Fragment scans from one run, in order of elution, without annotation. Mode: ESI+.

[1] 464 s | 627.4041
627.4034 / 999
117.0977 / 45
175.1380 / 20
361.1876 / 17
598.9037 / 16
477.2706 / 14
419.2277 / 14
389.2544 / 12
591.8907 / 12
131.0768 / 12

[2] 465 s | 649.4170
649.4167 / 999
175.1384 / 41
117.0966 / 35
620.4163 / 28
471.3815 / 22
647.4066 / 20
613.4127 / 19
347.1731 / 19
620.9078 / 17
313.2040 / 17

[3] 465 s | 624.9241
622.0285 / 999
117.0967 / 649
598.3975 / 492
175.1378 / 473
233.1774 / 455
535.3075 / 430
621.4151 / 389
477.2692 / 366
389.2556 / 365
361.1854 / 362

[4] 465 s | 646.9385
643.4319 / 999
620.4111 / 879
471.3820 / 780
117.0970 / 758
643.9321 / 668
405.2100 / 446
175.1393 / 426
233.1780 / 419
645.4208 / 403
313.1996 / 358

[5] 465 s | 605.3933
605.3908 / 999
165.0965 / 105
117.0971 / 42
576.3918 / 24
175.1379 / 20
433.2428 / 19
576.8871 / 17
569.3762 / 17
375.2057 / 15
603.4099 / 14

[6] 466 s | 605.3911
605.3914 / 999
165.0965 / 114
117.0974 / 41
576.3860 / 30
569.3863 / 18
375.2029 / 17
549.3224 / 16
431.3902 / 16
433.2450 / 15
491.2825 / 15

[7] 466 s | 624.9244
622.0300 / 999
117.0969 / 446
598.3979 / 349
361.1884 / 285
621.4147 / 280
175.1379 / 248
621.9113 / 185
593.3532 / 179
598.9033 / 168
419.2273 / 166

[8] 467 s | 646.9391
471.3832 / 999
643.4286 / 968
117.0964 / 468
643.9310 / 359
645.4375 / 356
175.1387 / 282
613.3987 / 276
620.4113 / 267
620.9158 / 189
405.2084 / 186

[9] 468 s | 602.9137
117.0975 / 999
576.3868 / 708
165.0949 / 687
549.3205 / 663
433.2423 / 657
375.2043 / 539
175.1375 / 454
389.2564 / 454
576.9036 / 433
601.3660 / 415

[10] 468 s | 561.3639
561.3644 / 999
525.3525 / 385
525.8539 / 256
558.3632 / 147
131.0765 / 119
526.3569 / 91
558.0197 / 63
559.3687 / 54
313.2035 / 38
389.2501 / 33

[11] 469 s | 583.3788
583.3766 / 999
554.3769 / 53
117.0972 / 33
389.2195 / 33
554.8777 / 29
547.3764 / 25
447.2564 / 24
505.2966 / 22
547.8655 / 22
131.0746 / 20

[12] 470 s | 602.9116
117.0978 / 999
576.3892 / 686
175.1381 / 594
165.0966 / 495
599.4103 / 468
375.2041 / 460
103.0465 / 422
599.9150 / 378
542.6968 / 354
601.3853 / 332

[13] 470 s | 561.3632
561.3636 / 999
525.3524 / 461
558.3608 / 268
558.0242 / 260
525.8574 / 222
558.6896 / 157
131.0781 / 128
559.3634 / 77
117.0966 / 75
526.3582 / 70

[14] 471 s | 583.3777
583.3771 / 999
554.8784 / 48
554.3758 / 47
447.2528 / 32
175.1399 / 23
117.0977 / 23
505.3046 / 20
117.0612 / 17
331.2073 / 16
389.2121 / 15

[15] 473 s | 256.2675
256.2677 / 999
88.0829 / 128
130.1280 / 65
252.9473 / 54
102.0963 / 51

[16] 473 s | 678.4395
678.4372 / 999
175.1393 / 68
117.0958 / 47
131.0748 / 43
642.4284 / 41
642.9253 / 39
649.9366 / 25
649.4260 / 20
313.2011 / 19
676.5014 / 18

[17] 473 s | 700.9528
700.9531 / 999
117.0964 / 82
175.1389 / 71
664.4353 / 32
671.9457 / 25
681.4066 / 23
671.4457 / 22
157.1289 / 21
131.0786 / 20
233.1785 / 19

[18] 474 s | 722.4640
722.4629 / 999
117.0978 / 70
175.1375 / 57
233.1755 / 27
115.0814 / 26
131.0758 / 26
186.1307 / 25
157.1268 / 25
493.2633 / 23
377.1790 / 21

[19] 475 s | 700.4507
700.4504 / 999
117.0970 / 54
175.1379 / 46
623.3598 / 34
681.4083 / 25
157.1102 / 23
233.1781 / 21
449.2344 / 20
507.2766 / 20
389.2538 / 16

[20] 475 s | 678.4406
678.4375 / 999
117.0968 / 62
175.1397 / 38
115.0814 / 19
579.3318 / 18
233.1793 / 18
313.1991 / 17
157.1104 / 17
649.9401 / 15
99.0871 / 14

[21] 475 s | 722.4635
722.4639 / 999
117.0975 / 58
175.1375 / 49
609.3446 / 23
81.0397 / 23
551.3016 / 22
233.1783 / 22
313.1989 / 19
667.3864 / 19
103.0466 / 19

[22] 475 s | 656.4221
656.4244 / 999
175.1362 / 30
117.0967 / 20
233.1802 / 19
596.0649 / 18
131.0768 / 17
313.2001 / 17
593.3511 / 16
627.4154 / 16
535.3107 / 16

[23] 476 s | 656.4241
656.4234 / 999
117.0973 / 37
175.1373 / 31
627.4255 / 17
419.2251 / 16
233.1776 / 15
653.4026 / 15
361.1857 / 12
115.0823 / 11
477.2684 / 11

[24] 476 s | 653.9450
175.1387 / 999
117.0979 / 723
419.2311 / 539
651.3959 / 450
389.2545 / 399
477.2693 / 398
361.1826 / 347
233.1779 / 344
99.0865 / 335
535.3099 / 331

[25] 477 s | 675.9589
117.0966 / 999
672.4495 / 870
175.1382 / 675
649.4383 / 659
672.9463 / 438
233.1800 / 431
347.1679 / 416
103.0458 / 389
463.2515 / 363
579.3351 / 360

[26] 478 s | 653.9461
117.0966 / 999
175.1390 / 680
627.4234 / 665
419.2265 / 520
477.2690 / 504
535.3109 / 359
650.4247 / 359
361.1863 / 332
233.1800 / 329
87.0506 / 325

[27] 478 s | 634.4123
634.4106 / 999
117.0973 / 52
175.1386 / 25
605.4112 / 21
87.0518 / 19
131.0770 / 18
389.2541 / 16
607.3661 / 16
598.3988 / 14
233.1805 / 14

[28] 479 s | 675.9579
672.4512 / 999
175.1379 / 579
672.9562 / 427
405.2155 / 336
463.2528 / 307
579.3391 / 305
233.1781 / 295
117.0977 / 291
103.0455 / 288
157.1087 / 196

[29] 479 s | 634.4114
634.4108 / 999
117.0969 / 39
375.2055 / 29
605.4115 / 28
491.2837 / 27
605.9132 / 26
175.1376 / 26
433.2419 / 25
607.3703 / 19
313.2015 / 19

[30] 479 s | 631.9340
175.1393 / 999
117.0970 / 914
607.3665 / 854
628.4203 / 844
433.2429 / 826
491.2859 / 787
605.9120 / 778
605.4039 / 675
131.0782 / 599
549.3260 / 569

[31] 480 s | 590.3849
590.3840 / 999
554.3762 / 477
554.8738 / 338
555.3720 / 173
131.0754 / 106
532.6925 / 67
117.0968 / 62
411.3593 / 44
447.2986 / 43
103.0816 / 39

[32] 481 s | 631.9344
117.0966 / 999
175.1396 / 623
103.0471 / 589
605.4017 / 587
629.4278 / 577
628.4271 / 557
157.1266 / 523
233.1781 / 516
605.9152 / 351
99.0876 / 334

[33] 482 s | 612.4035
612.3978 / 999
583.3950 / 52
117.0972 / 43
175.1363 / 37
131.0755 / 19
583.8941 / 19
576.3842 / 19
563.3433 / 18
108.0921 / 18
552.3763 / 17

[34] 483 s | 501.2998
501.2998 / 999
499.3472 / 213
498.3672 / 60
498.3229 / 29

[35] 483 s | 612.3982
612.3979 / 999
583.3975 / 43
175.1380 / 31
117.0960 / 29
279.2361 / 25
583.8997 / 23
447.2614 / 20
447.2910 / 20
117.0609 / 17
233.1756 / 16

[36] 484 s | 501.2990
499.3405 / 999
501.2979 / 767
498.3642 / 49
498.3298 / 21
481.3327 / 20
197.0830 / 13
499.2277 / 12
483.3490 / 12

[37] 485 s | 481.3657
481.3668 / 999
479.3149 / 945
165.0971 / 185
321.2822 / 143
478.3028 / 114
479.2563 / 76
187.0816 / 64
166.1026 / 51
191.1063 / 46
341.3091 / 43

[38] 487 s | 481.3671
481.3661 / 999
479.3153 / 475
321.2811 / 68
399.3249 / 57
177.0973 / 42
165.0957 / 38
331.2621 / 35
187.0802 / 34
341.2982 / 32
478.3001 / 27

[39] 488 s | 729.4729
729.4715 / 999
117.0972 / 113
175.1387 / 40
565.3199 / 32
623.3560 / 30
233.1802 / 29
103.0447 / 28
313.2010 / 28
157.1074 / 27
389.2548 / 26

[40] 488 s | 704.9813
175.1378 / 999
117.0975 / 878
701.4684 / 588
103.0465 / 347
695.4244 / 340
233.1775 / 322
521.2930 / 312
405.2100 / 310
703.4237 / 275
389.2565 / 261

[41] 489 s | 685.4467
685.4456 / 999
117.0972 / 47
175.1380 / 33
419.2295 / 24
535.3044 / 22
389.2555 / 22
477.2727 / 21
103.0461 / 21
593.3517 / 20
361.1871 / 18

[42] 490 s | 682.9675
117.0970 / 999
175.1387 / 456
99.0871 / 323
679.4592 / 299
651.3941 / 295
103.0446 / 284
233.1778 / 269
157.1282 / 262
535.3119 / 252
477.2709 / 249

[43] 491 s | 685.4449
685.4451 / 999
175.1380 / 37
117.0977 / 34
447.2946 / 27
419.2252 / 26
99.0879 / 24
233.1770 / 24
157.1285 / 24
477.2684 / 23
361.1890 / 22

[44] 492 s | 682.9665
679.4556 / 999
117.0965 / 784
175.1384 / 675
679.9593 / 662
103.0443 / 496
233.1785 / 484
593.3510 / 476
651.3847 / 344
401.3455 / 343
419.2298 / 337

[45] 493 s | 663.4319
663.4317 / 999
117.0977 / 52
433.2416 / 33
175.1360 / 29
491.2858 / 28
447.2950 / 26
634.4327 / 21
103.0449 / 21
157.1227 / 21
661.4707 / 21

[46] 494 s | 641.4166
641.4180 / 999
117.0974 / 70
175.1377 / 51
612.4143 / 40
581.3847 / 33
447.2627 / 32
612.9246 / 30
389.2204 / 25
389.2555 / 24
131.0766 / 19

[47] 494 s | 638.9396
117.0972 / 999
635.4172 / 565
612.9122 / 536
612.4133 / 497
175.1386 / 459
447.2640 / 416
635.7319 / 367
621.3784 / 332
157.1070 / 314
389.2535 / 287

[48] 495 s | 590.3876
590.3835 / 999
554.3708 / 344
554.8737 / 213
587.3677 / 120
587.0406 / 104
555.3749 / 84
313.2034 / 67
587.7034 / 66
175.1344 / 62
583.3272 / 50

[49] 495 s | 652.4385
650.4118 / 999
649.4091 / 864
175.1378 / 693
648.9099 / 644
596.0608 / 474
433.2420 / 464
649.9027 / 435
596.3950 / 396
593.3840 / 393
650.7490 / 390

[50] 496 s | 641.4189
641.4183 / 999
117.0973 / 45
612.4170 / 40
447.2612 / 35
175.1368 / 34
389.2228 / 25
612.9203 / 23
563.3428 / 22
313.2007 / 22
613.4218 / 20

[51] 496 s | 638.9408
612.4136 / 999
175.1375 / 824
635.4208 / 658
117.0978 / 544
635.7394 / 523
612.9230 / 514
233.1812 / 489
117.0587 / 380
621.3865 / 359
447.2605 / 349

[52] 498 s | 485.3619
485.3619 / 999
483.3844 / 113

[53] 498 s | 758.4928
758.4919 / 999
175.1391 / 54
117.0968 / 53
681.4075 / 33
389.2575 / 28
186.1292 / 28
157.1107 / 25
449.2389 / 24
157.1270 / 23
623.3687 / 22

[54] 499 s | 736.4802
736.4786 / 999
175.1370 / 50
117.0963 / 49
157.1098 / 30
389.2555 / 30
233.1798 / 30
447.2937 / 26
695.4182 / 25
103.0458 / 25
87.0501 / 22

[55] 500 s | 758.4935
758.4927 / 999
117.0964 / 59
175.1387 / 57
447.2911 / 35
157.1103 / 35
739.4468 / 33
233.1781 / 33
186.1280 / 32
99.0867 / 30
389.2530 / 30

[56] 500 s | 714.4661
714.4664 / 999
117.0972 / 64
175.1381 / 47
233.1777 / 30
593.3524 / 26
103.0450 / 25
535.3164 / 25
419.2282 / 22
389.2498 / 22
651.3948 / 21

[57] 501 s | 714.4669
714.4664 / 999
117.0971 / 70
175.1381 / 45
389.2561 / 27
709.4299 / 24
535.3111 / 22
593.3542 / 21
361.1840 / 20
477.2680 / 20
651.3938 / 19

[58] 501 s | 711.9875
117.0970 / 999
175.1370 / 962
233.1793 / 759
651.3977 / 525
709.4404 / 478
593.3500 / 433
708.4689 / 353
535.3132 / 350
103.0451 / 338
710.4353 / 326

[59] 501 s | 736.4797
736.4788 / 999
117.0974 / 51
175.1382 / 50
695.4205 / 27
186.1252 / 26
447.2939 / 26
405.2128 / 26
157.1241 / 24
99.0864 / 24
157.1098 / 23

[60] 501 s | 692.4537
692.4537 / 999
117.0972 / 51
175.1386 / 40
375.2013 / 30
665.4167 / 30
433.2444 / 25
689.4470 / 25
607.3666 / 22
186.1271 / 21
157.1260 / 19

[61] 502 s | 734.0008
730.4920 / 999
175.1375 / 490
117.0966 / 456
730.9944 / 289
729.9918 / 251
186.1288 / 228
115.0823 / 206
695.4165 / 206
521.2962 / 204
103.0462 / 188

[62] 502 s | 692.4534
692.4543 / 999
117.0970 / 57
175.1385 / 42
389.2546 / 32
103.0457 / 30
491.2863 / 28
233.1788 / 27
665.4081 / 23
186.1311 / 23
663.9521 / 21

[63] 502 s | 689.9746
117.0983 / 999
175.1382 / 751
103.0449 / 504
313.2008 / 461
686.4631 / 450
447.2940 / 435
389.2541 / 432
157.1268 / 419
233.1771 / 416
491.2841 / 413

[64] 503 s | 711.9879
709.1234 / 999
709.4573 / 948
708.4822 / 869
175.1372 / 836
708.7927 / 710
447.2952 / 625
103.0461 / 554
535.3148 / 539
117.0966 / 524
708.9784 / 469

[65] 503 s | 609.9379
606.7208 / 999
606.3869 / 933
117.0969 / 859
389.2499 / 713
607.0488 / 703
447.2914 / 670
505.3362 / 604
331.2124 / 436
115.0804 / 409
313.2011 / 347

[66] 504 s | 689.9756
175.1390 / 999
117.0966 / 719
686.4630 / 688
233.1784 / 581
375.2017 / 563
665.4064 / 529
491.2843 / 496
157.1124 / 472
433.2441 / 459
186.1288 / 445

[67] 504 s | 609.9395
369.3546 / 999
370.3563 / 432
117.0977 / 390
389.2534 / 349
447.2965 / 298
606.7167 / 270
606.3872 / 263
607.0549 / 248
313.2014 / 227
505.3371 / 211

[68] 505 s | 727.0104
725.4559 / 999
175.1378 / 953
117.0980 / 830
131.0755 / 666
115.0811 / 653
723.7998 / 497
723.4656 / 483
157.1282 / 472
233.1786 / 302
447.2889 / 289

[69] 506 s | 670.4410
670.4402 / 999
117.0974 / 48
505.3005 / 29
157.1273 / 28
175.1365 / 27
641.9368 / 27
233.1790 / 26
313.2049 / 26
389.2207 / 25
447.2639 / 24

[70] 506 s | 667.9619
665.0995 / 999
664.7613 / 952
665.4325 / 618
117.0975 / 599
641.4316 / 383
447.2896 / 361
175.1379 / 323
233.1782 / 319
389.2546 / 309
133.0932 / 276

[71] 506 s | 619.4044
619.4064 / 999
616.4009 / 473
583.3961 / 439
616.7339 / 399
616.0639 / 315
583.8986 / 257
617.0732 / 162
175.1386 / 113
584.3969 / 107
117.0973 / 81

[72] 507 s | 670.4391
670.4395 / 999
117.0972 / 39
505.3065 / 33
447.2927 / 30
447.2567 / 28
641.4347 / 26
233.1815 / 24
389.2555 / 23
641.9384 / 21
389.2207 / 21

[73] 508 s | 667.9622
665.1004 / 999
664.7625 / 877
117.0968 / 468
665.4327 / 455
175.1381 / 315
665.7716 / 245
447.2903 / 209
641.4396 / 204
447.2649 / 202
664.4536 / 189

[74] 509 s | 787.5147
787.5129 / 999
117.0975 / 83
175.1377 / 72
389.2548 / 53
157.1082 / 43
447.2954 / 38
233.1778 / 33
739.4452 / 32
681.4091 / 32
186.1287 / 32

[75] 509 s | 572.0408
572.0382 / 999
389.2534 / 170
117.0970 / 120
567.3344 / 112
175.1387 / 104
447.2979 / 102
313.2004 / 79
505.3336 / 78
331.2135 / 78
569.6888 / 71

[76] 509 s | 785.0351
175.1390 / 999
117.0973 / 989
781.5258 / 570
186.1304 / 479
233.1785 / 444
157.1284 / 423
681.4045 / 396
103.0452 / 394
781.0227 / 378
739.4479 / 376

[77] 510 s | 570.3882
389.2551 / 999
117.0979 / 846
567.3412 / 846
393.2081 / 835
447.2905 / 772
505.3316 / 645
115.0809 / 638
451.2517 / 638
313.1988 / 604
353.2092 / 570

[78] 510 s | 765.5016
765.4996 / 999
117.0963 / 87
175.1383 / 52
233.1794 / 44
447.2969 / 39
389.2507 / 39
695.4178 / 33
753.4663 / 31
521.2977 / 30
637.3764 / 30

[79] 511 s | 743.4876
743.4871 / 999
117.0966 / 61
175.1374 / 54
233.1794 / 44
709.4327 / 36
651.3917 / 35
186.1299 / 33
389.2545 / 31
593.3511 / 30
99.0883 / 30

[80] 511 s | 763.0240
117.0973 / 999
175.1363 / 645
233.1790 / 434
759.5065 / 411
157.1093 / 349
447.2928 / 320
389.2501 / 308
405.2108 / 284
157.1277 / 278
753.4611 / 255

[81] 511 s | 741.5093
117.0975 / 999
175.1378 / 884
233.1817 / 578
389.2523 / 494
651.3953 / 367
103.0447 / 359
477.2658 / 347
186.1297 / 344
157.1269 / 321
157.1079 / 321

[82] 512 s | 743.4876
743.4862 / 999
117.0971 / 62
175.1376 / 60
389.2532 / 37
447.2956 / 37
709.4348 / 36
233.1772 / 29
99.0882 / 28
186.1305 / 27
505.3393 / 27

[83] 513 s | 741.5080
117.0961 / 999
175.1375 / 716
157.1261 / 438
389.2534 / 383
505.3364 / 381
103.0450 / 356
447.2912 / 346
233.1780 / 332
535.3091 / 317
709.4319 / 303

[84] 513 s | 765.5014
765.4999 / 999
117.0976 / 85
175.1368 / 83
157.1085 / 65
186.1300 / 50
389.2509 / 43
447.2941 / 39
233.1776 / 38
463.2529 / 35
695.4246 / 33

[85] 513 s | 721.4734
721.4739 / 999
117.0978 / 53
175.1371 / 51
389.2490 / 35
375.2015 / 35
607.3688 / 29
433.2438 / 29
233.1793 / 28
186.1279 / 28
718.4598 / 26

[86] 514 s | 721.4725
721.4728 / 999
117.0968 / 67
175.1396 / 46
389.2555 / 34
433.2397 / 29
233.1768 / 26
549.3260 / 26
115.0818 / 24
186.1311 / 24
447.2971 / 23

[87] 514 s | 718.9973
117.0970 / 999
175.1368 / 792
157.1271 / 537
115.0811 / 500
389.2552 / 471
99.0865 / 452
233.1792 / 439
607.3699 / 435
186.1295 / 426
715.4698 / 391

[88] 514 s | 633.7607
117.0963 / 999
447.2926 / 698
389.2510 / 541
505.3354 / 516
175.1398 / 509
563.3760 / 408
313.2061 / 370
331.2119 / 345
371.2391 / 296
576.0558 / 273

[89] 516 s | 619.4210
117.0964 / 999
389.2530 / 833
447.2919 / 711
597.3387 / 555
481.2667 / 539
144.0825 / 525
175.1371 / 519
99.0874 / 446
505.3397 / 446
233.1778 / 418

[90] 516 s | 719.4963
117.0967 / 999
175.1388 / 662
157.1274 / 555
233.1767 / 484
389.2524 / 393
447.2915 / 385
549.3264 / 366
115.0805 / 356
103.0448 / 282
375.1953 / 282

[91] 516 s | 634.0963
117.0967 / 999
447.2957 / 607
175.1390 / 563
389.2526 / 556
563.3738 / 555
313.2001 / 476
505.3329 / 363
564.3792 / 355
331.2118 / 333
133.0908 / 326

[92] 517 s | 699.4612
699.4608 / 999
117.0976 / 65
389.2504 / 34
639.4267 / 34
621.3870 / 32
447.2870 / 29
670.4620 / 28
175.1360 / 27
697.4211 / 27
133.0903 / 26

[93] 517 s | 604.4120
389.2511 / 999
117.0977 / 979
447.2932 / 823
505.3338 / 810
313.2010 / 755
175.1367 / 653
601.3893 / 653
563.3752 / 633
133.0910 / 557
437.2372 / 519

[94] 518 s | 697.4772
175.1371 / 999
117.0956 / 851
447.2596 / 759
670.9611 / 704
233.1766 / 638
389.2187 / 594
389.2536 / 575
679.4333 / 550
117.0606 / 547
621.3826 / 527

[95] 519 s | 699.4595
699.4603 / 999
117.0971 / 45
389.2486 / 36
447.2968 / 36
175.1380 / 33
233.1778 / 33
389.2194 / 32
679.4274 / 30
447.2555 / 29
639.4281 / 22

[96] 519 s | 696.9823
117.0966 / 999
175.1385 / 522
389.2517 / 435
693.4630 / 403
670.4592 / 374
563.3494 / 323
447.2950 / 321
447.2592 / 310
679.4310 / 309
233.1809 / 278

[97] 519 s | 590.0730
389.2529 / 999
447.2955 / 820
117.0969 / 729
505.3410 / 531
567.3412 / 469
393.2122 / 419
331.2107 / 374
563.3688 / 374
133.0920 / 357
175.1396 / 335

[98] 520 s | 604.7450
117.0960 / 999
447.2965 / 769
175.1378 / 733
505.3279 / 604
601.3889 / 507
563.3779 / 496
389.2543 / 494
313.1982 / 486
549.3475 / 418
233.1821 / 396

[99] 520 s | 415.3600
151.0810 / 999
191.1115 / 228
152.0835 / 131
205.1304 / 72
177.0970 / 50
153.0888 / 40
123.0866 / 34
192.1123 / 28
415.3593 / 25

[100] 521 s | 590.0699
447.2964 / 999
117.0971 / 773
389.2516 / 661
586.7139 / 618
567.3361 / 578
563.3768 / 535
505.3286 / 498
313.2019 / 444
371.2427 / 417
175.1361 / 389

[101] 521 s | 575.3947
117.0966 / 999
389.2531 / 999
447.2908 / 825
175.1363 / 719
505.3272 / 682
313.2008 / 669
563.3740 / 483
418.2486 / 429
573.3655 / 396
133.0940 / 388

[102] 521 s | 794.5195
794.5219 / 999
117.0975 / 73
175.1374 / 53
447.2948 / 35
157.1101 / 32
753.4655 / 32
521.2946 / 30
157.1264 / 30
389.2502 / 29
186.1285 / 28

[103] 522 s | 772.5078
772.5076 / 999
117.0968 / 69
175.1381 / 49
389.2527 / 36
651.3942 / 34
593.3525 / 32
103.0443 / 31
186.1286 / 30
233.1784 / 30
767.4760 / 30

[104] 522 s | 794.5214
794.5224 / 999
117.0967 / 80
175.1369 / 78
389.2543 / 53
157.1095 / 48
695.4147 / 48
753.4649 / 39
233.1774 / 39
99.0868 / 35
447.2913 / 34

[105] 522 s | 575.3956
117.0973 / 999
389.2535 / 739
447.2939 / 709
465.2691 / 449
331.2107 / 408
407.2297 / 387
573.3647 / 367
505.3325 / 365
157.1272 / 356
133.0903 / 342

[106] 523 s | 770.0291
117.0973 / 999
175.1386 / 679
233.1766 / 351
186.1294 / 325
389.2530 / 307
157.1250 / 301
767.4722 / 297
115.0827 / 282
766.5090 / 263
535.3084 / 262

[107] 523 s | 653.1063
117.0974 / 999
175.1370 / 713
595.4020 / 667
595.7353 / 644
650.4220 / 631
133.0937 / 498
447.2920 / 459
563.3799 / 370
389.2530 / 340
637.4130 / 291

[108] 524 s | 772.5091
772.5094 / 999
117.0976 / 78
175.1376 / 65
389.2541 / 45
186.1304 / 43
593.3567 / 39
709.4345 / 39
447.2973 / 37
767.4737 / 36
505.3350 / 33

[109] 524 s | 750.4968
750.4943 / 999
747.4850 / 109
747.8171 / 106
748.1544 / 79
117.0975 / 54
748.4900 / 51
447.2953 / 49
175.1369 / 41
723.4450 / 34
549.3239 / 33

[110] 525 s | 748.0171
744.8467 / 999
745.1807 / 929
745.5148 / 729
117.0975 / 635
175.1382 / 603
115.0813 / 416
157.1287 / 389
233.1798 / 381
389.2568 / 323
433.2424 / 316

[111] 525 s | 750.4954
750.4947 / 999
747.8184 / 108
747.4862 / 96
748.1486 / 45
117.0965 / 45
748.4912 / 42
175.1386 / 41
186.1281 / 39
389.2518 / 39
157.1255 / 36

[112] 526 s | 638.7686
117.0973 / 999
505.3294 / 896
447.2941 / 740
175.1374 / 700
157.1276 / 622
389.2517 / 601
313.2032 / 563
563.3774 / 539
481.2677 / 525
597.3483 / 512

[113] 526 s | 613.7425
611.0675 / 999
610.7348 / 983
611.4036 / 569
611.7405 / 190
447.2961 / 141
117.0957 / 110
389.2503 / 104
407.1895 / 92
331.2105 / 89
89.0661 / 78

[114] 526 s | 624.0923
622.0275 / 999
117.0978 / 466
389.2540 / 451
621.4094 / 437
175.1374 / 343
505.3317 / 295
563.3768 / 287
447.2958 / 247
89.0670 / 242
177.1184 / 237

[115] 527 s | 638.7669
447.2943 / 999
389.2513 / 854
117.0970 / 780
505.3366 / 534
115.0800 / 503
133.0903 / 485
175.1376 / 470
563.3799 / 456
481.2603 / 452
331.2119 / 433

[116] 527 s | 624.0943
622.0289 / 999
117.0966 / 688
621.4138 / 596
447.2953 / 580
505.3363 / 469
389.2529 / 407
133.0914 / 331
331.2128 / 312
563.3796 / 311
99.0877 / 290

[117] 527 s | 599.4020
596.3933 / 999
596.0606 / 758
596.7281 / 490
117.0955 / 335
597.0588 / 294
175.1370 / 257
505.3380 / 236
389.2542 / 215
597.3975 / 200
331.2076 / 143

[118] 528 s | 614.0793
611.0683 / 999
610.7332 / 846
611.4033 / 686
611.7375 / 311
117.0974 / 156
447.2946 / 108
389.2578 / 84
612.0778 / 80
175.1404 / 76
157.1305 / 67

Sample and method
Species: Mus musculus
Instrument: impact
Sample: method: LC-MS C18 positive ESI, maXis Impact; infection phase: post; health: Chagas disease (infected); material: feces; latitude and longitude as deposited: 32.84 N, 117.26 W; time: day 10 post-infection; treatment: Trypanosoma cruzi infection (CL+Luc); extract: 50% methanol
Tags: Chagas, fecal, Trypanosoma cruzi
